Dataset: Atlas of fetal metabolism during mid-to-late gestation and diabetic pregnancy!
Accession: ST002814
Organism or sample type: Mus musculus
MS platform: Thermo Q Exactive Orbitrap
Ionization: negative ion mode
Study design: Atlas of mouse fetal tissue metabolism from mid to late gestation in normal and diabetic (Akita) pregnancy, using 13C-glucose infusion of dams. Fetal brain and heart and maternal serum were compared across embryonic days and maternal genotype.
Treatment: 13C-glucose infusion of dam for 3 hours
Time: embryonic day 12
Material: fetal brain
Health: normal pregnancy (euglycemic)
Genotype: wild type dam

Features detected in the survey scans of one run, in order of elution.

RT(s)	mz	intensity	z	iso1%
384	293.048	1.2e5	-	-
384	140.918	9.2e4	-	-
384	142.916	9.0e4	-	-
384	323.078	7.9e4	-	-
384	315.092	7.3e4	-	-
384	135.049	6.5e4	-	-
384	331.052	3.9e4	-	-
384	299.061	3.8e4	-	-
384	346.117	3.2e4	-	-
384	313.022	2.8e4	-	-
384	184.968	2.3e4	-	-
384	310.077	2.2e4	-	-
384	406.128	2.1e4	-	-
384	267.025	1.8e4	-	-
388	146.081	2.2e5	-	-
388	205.037	5.2e4	-	-
388	309.062	4.3e4	-	-
388	94.991	3.5e4	-	-
391	272.943	2.3e5	-	-
391	239.003	1.9e5	-	-
391	226.038	1.5e5	-	-
391	192.987	1.1e5	-	-
391	214.955	1.1e5	-	-
391	216.953	1.0e5	-	-
391	316.003	9.8e4	-	-
391	318.001	9.6e4	-	-
391	135.013	8.1e4	-	-
391	282.119	7.0e4	-	-
391	254.032	6.6e4	-	-
391	201.801	5.0e4	-	-
391	298.023	4.6e4	-	-
391	359.047	4.5e4	-	-
391	307.066	4.4e4	-	-
391	336.988	4.3e4	-	-
391	159.541	4.0e4	-	-
391	194.984	3.5e4	-	-
391	335.041	3.5e4	-	-
391	411.081	3.1e4	-	-
391	256.059	2.5e4	-	-
391	269.961	2.4e4	-	-
391	386.972	2.2e4	-	-
391	118.950	2.0e4	-	-
391	200.055	1.9e4	-	-
394	174.040	1.9e5	-	-
394	80.915	1.9e5	-	-
394	78.917	1.6e5	-	-
394	96.979	1.0e5	-	-
394	96.994	9.3e4	-	-
394	305.044	7.7e4	-	-
394	134.893	6.6e4	-	-
394	218.940	6.2e4	-	-
394	196.064	6.1e4	-	-
394	96.976	6.0e4	-	-
394	201.076	5.9e4	-	-
394	260.979	5.5e4	-	-
394	258.982	5.4e4	-	-
394	134.864	4.6e4	-	-
394	218.042	4.0e4	-	-
394	220.937	3.8e4	-	-
394	98.992	3.4e4	-	-
394	223.049	3.3e4	-	-
394	127.025	3.2e4	-	-
394	342.073	2.9e4	-	-
394	289.069	2.3e4	-	-
394	191.066	2.3e4	-	-
394	184.895	2.1e4	-	-
394	306.979	1.6e4	-	-
394	162.039	1.5e4	-	-
397	189.003	2.1e5	-	-
397	330.918	1.9e5	1	29
397	209.933	1.8e5	-	-
397	94.924	1.7e5	-	-
397	312.908	1.7e5	1	26
397	164.835	1.6e5	-	-
397	130.956	1.3e5	-	-
397	221.052	9.8e4	-	-
397	132.866	7.5e4	-	-
397	304.015	7.5e4	-	-
397	139.983	7.4e4	-	-
397	294.993	7.2e4	-	-
397	232.924	7.0e4	-	-
397	170.832	6.6e4	-	-
397	306.012	6.2e4	-	-
397	132.953	6.0e4	-	-
397	329.922	5.5e4	-	-
397	96.971	5.2e4	-	-
397	325.094	5.1e4	-	-
397	152.882	4.9e4	-	-
397	311.911	4.9e4	-	-
397	150.885	4.8e4	-	-
397	273.101	4.6e4	-	-
397	168.835	4.2e4	-	-
397	287.911	4.1e4	-	-
397	330.860	4.1e4	-	-
397	216.992	4.0e4	-	-
397	96.921	3.8e4	-	-
397	244.022	3.6e4	-	-
397	285.536	3.5e4	-	-
397	255.881	3.3e4	-	-
397	201.016	3.1e4	-	-
397	417.179	2.8e4	-	-
397	268.901	2.7e4	-	-
397	158.845	2.4e4	-	-
397	193.814	2.2e4	-	-
397	72.992	2.1e4	-	-
397	216.087	2.1e4	-	-
397	271.959	2.1e4	-	-
397	245.006	1.9e4	-	-
397	169.833	1.8e4	-	-
400	572.078	1.5e5	1	20
400	288.908	1.4e5	-	-
400	214.995	9.0e4	-	-
400	364.984	8.4e4	-	-
400	211.930	6.9e4	-	-
400	390.980	5.8e4	-	-
400	180.990	5.7e4	-	-
400	212.927	5.0e4	-	-
400	332.859	4.5e4	-	-
400	332.074	4.4e4	-	-
400	418.111	4.2e4	-	-
400	280.103	4.1e4	-	-
400	250.093	3.7e4	-	-
400	336.898	3.5e4	-	-
400	372.970	3.4e4	-	-
400	98.954	3.4e4	-	-
400	74.960	3.4e4	-	-
400	358.125	3.3e4	-	-
400	256.113	3.1e4	-	-
400	269.014	2.8e4	-	-
400	364.888	2.4e4	-	-
400	136.861	1.7e4	-	-
403	223.068	1.8e5	-	-
403	299.992	1.8e5	-	-
403	144.005	1.7e5	-	-
403	133.051	1.3e5	-	-
403	346.007	1.1e5	-	-
403	290.088	9.6e4	-	-
403	326.064	9.3e4	-	-
403	262.995	7.7e4	-	-
403	176.055	7.3e4	-	-
403	260.997	6.6e4	-	-
403	301.989	6.5e4	-	-
403	263.088	6.4e4	-	-
403	225.064	6.4e4	-	-
403	423.984	6.1e4	-	-
403	96.957	5.4e4	-	-
403	220.057	4.7e4	-	-
403	453.121	4.7e4	-	-
403	96.965	4.6e4	-	-
403	321.048	4.2e4	-	-
403	415.998	3.5e4	-	-
403	185.011	3.1e4	-	-
403	285.045	3.0e4	-	-
403	345.010	2.7e4	-	-
403	406.901	2.1e4	-	-
403	224.939	2.1e4	-	-
403	313.003	1.9e4	-	-
407	170.996	1.9e5	-	-
407	308.098	1.9e5	1	14
407	176.008	1.5e5	-	-
407	288.119	1.4e5	-	-
407	189.087	1.2e5	-	-
407	228.027	6.3e4	-	-
407	187.091	6.2e4	-	-
407	253.009	5.8e4	-	-
407	216.050	5.2e4	-	-
407	178.005	5.2e4	-	-
407	179.018	3.9e4	-	-
407	224.012	3.8e4	-	-
407	274.177	3.6e4	-	-
407	242.023	3.5e4	-	-
407	300.001	3.4e4	-	-
407	249.056	3.3e4	-	-
407	264.015	2.5e4	-	-
407	339.073	2.4e4	-	-
407	139.006	2.3e4	-	-
407	182.980	2.2e4	-	-
410	292.016	1.3e5	-	-
410	369.015	1.3e5	-	-
410	395.011	1.2e5	-	-
410	194.977	8.9e4	-	-
410	193.012	7.6e4	-	-
410	385.115	6.8e4	-	-
410	256.049	5.5e4	-	-
410	229.082	4.8e4	-	-
410	182.021	4.7e4	-	-
410	331.071	4.7e4	-	-
410	257.818	4.5e4	-	-
410	255.821	4.3e4	-	-
410	74.023	4.1e4	-	-
410	72.008	4.0e4	-	-
410	319.002	3.8e4	-	-
410	376.065	3.2e4	-	-
410	321.000	3.1e4	-	-
410	210.033	2.3e4	-	-
410	216.029	2.2e4	-	-
410	184.953	2.2e4	-	-
410	219.061	1.6e4	-	-
413	181.965	2.1e5	-	-
413	377.001	1.7e5	-	-
413	387.077	1.5e5	1	13
413	435.134	9.5e4	-	-
413	391.109	8.3e4	-	-
413	399.094	7.8e4	-	-
413	201.070	6.0e4	-	-
413	298.028	4.9e4	-	-
413	376.005	4.7e4	-	-
413	177.039	4.6e4	-	-
413	189.075	4.3e4	-	-
413	235.953	4.2e4	-	-
413	431.103	3.6e4	-	-
413	118.015	3.0e4	-	-
413	148.032	2.5e4	-	-
413	88.003	2.3e4	-	-
413	213.007	2.2e4	-	-
413	130.013	1.6e4	-	-
417	79.955	1.7e5	-	-
417	282.051	1.7e5	-	-
417	239.076	1.3e5	-	-
417	190.031	1.2e5	-	-
417	381.071	1.1e5	-	-
417	272.999	8.7e4	-	-
417	401.945	8.7e4	-	-
417	286.977	7.8e4	-	-
417	396.017	7.6e4	-	-
417	299.968	7.0e4	-	-
417	195.124	6.9e4	-	-
417	310.077	6.0e4	-	-
417	443.120	3.9e4	-	-
417	302.072	3.7e4	-	-
417	327.086	2.8e4	-	-
420	521.032	1.9e5	-	-
420	320.065	1.3e5	-	-
420	222.061	1.2e5	-	-
420	306.086	9.8e4	-	-
420	195.121	8.2e4	-	-
420	231.098	8.1e4	-	-
420	159.065	6.2e4	-	-
420	184.932	4.3e4	-	-
420	330.076	3.7e4	-	-
423	182.935	1.2e5	-	-
423	182.987	9.8e4	-	-
423	347.076	4.0e4	-	-
423	78.957	3.6e4	-	-
426	999.108	1.8e5	-	-
426	249.062	1.8e5	-	-
426	76.969	1.5e5	-	-
426	249.123	1.3e5	-	-
426	182.990	1.1e5	-	-
426	198.007	8.7e4	-	-
426	168.042	8.4e4	-	-
426	811.586	6.2e4	-	-
426	329.123	5.3e4	-	-
426	179.996	4.9e4	-	-
426	184.893	3.7e4	-	-
426	95.004	3.3e4	-	-
426	304.033	2.9e4	-	-
429	250.020	2.2e5	-	-
429	631.138	1.5e5	-	-
429	207.989	1.1e5	-	-
429	226.048	9.9e4	-	-
429	106.979	8.6e4	-	-
429	299.100	7.2e4	-	-
429	81.951	6.8e4	-	-
429	756.152	6.2e4	-	-
429	128.006	5.8e4	-	-
429	233.102	3.1e4	-	-
432	304.070	1.8e5	-	-
432	310.090	1.5e5	-	-
432	343.081	1.2e5	-	-
432	167.996	1.1e5	-	-
432	270.028	8.7e4	-	-
432	88.029	7.3e4	-	-
432	305.073	7.2e4	-	-
432	149.985	5.5e4	-	-
432	272.044	5.5e4	-	-
432	253.013	5.3e4	-	-
432	321.105	5.1e4	-	-
432	314.018	4.3e4	-	-
432	302.100	4.1e4	-	-
432	248.968	4.0e4	-	-
432	143.034	3.8e4	-	-
432	404.112	3.6e4	-	-
432	376.031	3.3e4	-	-
432	119.974	3.1e4	-	-
432	254.033	2.9e4	-	-
435	315.049	1.5e5	-	-
435	755.134	1.4e5	-	-
435	880.148	1.1e5	-	-
435	299.031	7.4e4	-	-
435	197.974	5.3e4	-	-
435	173.044	5.2e4	-	-
435	196.060	3.5e4	-	-
435	163.986	3.4e4	-	-
438	175.083	2.0e5	-	-
438	387.164	2.0e5	-	-
438	88.017	1.4e5	-	-
438	278.998	1.3e5	-	-
438	182.898	1.2e5	-	-
438	123.984	1.0e5	-	-
438	88.060	1.0e5	-	-
438	103.997	9.6e4	-	-
438	124.046	9.5e4	-	-
438	277.058	8.5e4	-	-
438	130.100	8.2e4	-	-
438	375.037	8.1e4	-	-
438	236.004	7.9e4	-	-
438	80.964	6.8e4	-	-
438	334.044	6.5e4	-	-
438	912.129	6.1e4	-	-
438	402.163	5.4e4	-	-
438	89.036	3.9e4	-	-
438	299.901	3.8e4	-	-
438	182.946	3.0e4	-	-
441	358.046	1.9e5	-	-
441	175.032	1.7e5	-	-
441	255.076	1.6e5	-	-
441	386.146	1.4e5	-	-
441	175.001	1.3e5	-	-
441	142.997	1.3e5	-	-
441	88.048	1.2e5	-	-
441	261.131	1.2e5	-	-
441	131.058	1.0e5	-	-
441	262.056	8.9e4	-	-
441	363.073	7.2e4	-	-
441	380.091	7.1e4	-	-
441	112.987	7.0e4	-	-
441	886.202	6.4e4	-	-
441	113.023	5.6e4	-	-
441	175.055	4.7e4	-	-
441	369.093	4.3e4	-	-
441	94.989	3.6e4	-	-
441	278.002	3.6e4	-	-
441	265.066	3.3e4	-	-
441	91.039	2.7e4	-	-
441	156.065	2.7e4	-	-
444	511.159	2.1e5	-	-
444	124.026	2.0e5	-	-
444	667.117	2.0e5	1	30
444	636.174	1.6e5	-	-
444	190.035	1.6e5	-	-
444	145.108	1.2e5	-	-
444	241.011	1.2e5	1	24
444	152.043	1.1e5	-	-
444	73.568	1.0e5	-	-
444	228.080	9.9e4	-	-
444	793.169	9.7e4	1	46
444	125.016	9.7e4	-	-
444	88.061	9.2e4	-	-
444	146.058	9.1e4	-	-
444	471.069	8.8e4	-	-
444	238.020	8.3e4	-	-
444	350.048	8.3e4	-	-
444	761.189	7.4e4	-	-
444	88.036	6.8e4	-	-
444	125.034	5.6e4	-	-
444	341.149	5.5e4	-	-
444	202.071	5.1e4	-	-
444	176.020	5.0e4	-	-
444	366.067	4.8e4	-	-
444	305.062	4.2e4	-	-
444	94.955	3.6e4	-	-
444	253.056	3.0e4	-	-
444	300.095	2.8e4	-	-
444	349.065	2.8e4	-	-
447	337.088	1.9e5	1	27
447	383.046	1.4e5	-	-
447	149.074	1.4e5	-	-
447	319.077	1.1e5	-	-
447	121.039	1.1e5	-	-
447	253.001	9.4e4	-	-
447	323.072	8.7e4	-	-
447	365.035	7.7e4	-	-
447	175.038	7.3e4	-	-
447	162.957	7.2e4	-	-
447	175.007	6.4e4	-	-
447	378.072	5.8e4	-	-
447	174.993	5.6e4	-	-
447	150.077	5.2e4	-	-
447	195.041	4.5e4	-	-
447	247.031	4.4e4	-	-
447	276.130	4.4e4	-	-
447	413.155	4.1e4	-	-
447	808.169	4.1e4	-	-
447	184.987	3.9e4	-	-
447	122.032	3.0e4	-	-
450	113.034	2.1e5	-	-
450	279.076	1.3e5	-	-
450	145.106	1.2e5	-	-
450	145.054	9.9e4	-	-
450	167.042	8.8e4	-	-
450	145.043	7.8e4	-	-
450	365.135	7.7e4	-	-
450	341.050	6.3e4	-	-
450	174.076	4.7e4	-	-
450	111.019	4.6e4	-	-
450	321.045	3.7e4	-	-
450	110.007	3.6e4	-	-
450	255.008	3.4e4	-	-
450	256.060	3.4e4	-	-
